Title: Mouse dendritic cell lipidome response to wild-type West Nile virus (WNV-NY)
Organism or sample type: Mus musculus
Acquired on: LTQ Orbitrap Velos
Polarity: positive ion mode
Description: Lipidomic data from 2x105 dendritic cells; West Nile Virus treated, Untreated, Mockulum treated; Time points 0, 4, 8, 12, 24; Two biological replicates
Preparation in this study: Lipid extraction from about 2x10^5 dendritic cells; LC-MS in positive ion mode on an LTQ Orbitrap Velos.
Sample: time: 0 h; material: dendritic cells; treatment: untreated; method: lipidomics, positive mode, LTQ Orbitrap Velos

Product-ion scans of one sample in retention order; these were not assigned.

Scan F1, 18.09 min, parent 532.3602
peak_list = [(319.111, 3.1), (375.176, 93.7), (431.239, 100.0), (487.302, 40.6), (532.360, 7.5)]

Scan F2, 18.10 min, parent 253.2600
peak_list = [(95.087, 26.9), (97.102, 17.4), (109.102, 29.0), (111.118, 8.3), (123.118, 54.7), (137.134, 7.6), (141.129, 100.0), (151.150, 4.0), (169.160, 9.0), (235.245, 15.9)]

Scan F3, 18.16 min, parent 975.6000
peak_list = [(263.104, 5.7), (263.977, 4.8), (319.093, 12.5), (320.105, 7.7), (375.145, 41.7), (376.125, 45.4), (377.192, 15.2), (431.257, 30.8), (432.268, 47.8), (433.227, 15.3), (487.326, 50.6), (488.341, 100.0), (489.310, 52.2)]

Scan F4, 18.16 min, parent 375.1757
peak_list = [(263.050, 59.9), (319.113, 100.0), (375.176, 47.6)]

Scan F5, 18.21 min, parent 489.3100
peak_list = [(110.919, 4.5), (169.005, 5.2), (201.968, 5.0), (207.172, 5.2), (213.267, 4.4), (216.052, 4.0), (249.827, 5.3), (316.810, 4.6), (320.115, 24.0), (320.165, 4.0), (321.119, 17.7), (375.175, 17.8), (376.180, 60.1), (377.182, 100.0), (395.453, 5.5), (431.227, 9.7), (433.251, 5.1), (481.684, 5.0)]

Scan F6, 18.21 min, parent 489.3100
peak_list = [(376.233, 7.5), (377.213, 12.2), (432.323, 30.3), (433.274, 100.0), (433.978, 4.3)]

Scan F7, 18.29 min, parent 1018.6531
peak_list = [(510.457, 10.9), (531.427, 67.3), (532.399, 100.0), (726.404, 4.6), (960.744, 5.7), (972.864, 3.6), (991.336, 4.9), (1001.851, 11.0)]

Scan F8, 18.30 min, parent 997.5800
peak_list = [(509.280, 55.5), (510.297, 100.0), (511.294, 54.9)]

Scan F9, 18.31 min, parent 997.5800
peak_list = [(509.325, 67.9), (510.343, 100.0), (511.330, 55.0)]

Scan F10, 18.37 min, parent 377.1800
peak_list = [(263.050, 26.8), (264.053, 88.1), (265.055, 100.0), (319.112, 3.1), (320.116, 29.1), (321.119, 66.9), (377.181, 14.3)]

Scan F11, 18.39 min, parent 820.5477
peak_list = [(245.229, 3.0), (263.239, 8.3), (280.266, 14.3), (319.110, 6.5), (375.176, 100.0), (431.239, 63.9), (487.302, 13.6)]

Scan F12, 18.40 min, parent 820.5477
peak_list = [(245.169, 7.8), (263.203, 11.0), (280.233, 44.4), (316.257, 9.2), (334.203, 100.0), (334.818, 3.4), (375.158, 15.9), (431.263, 31.4), (487.294, 96.1), (487.942, 5.1)]
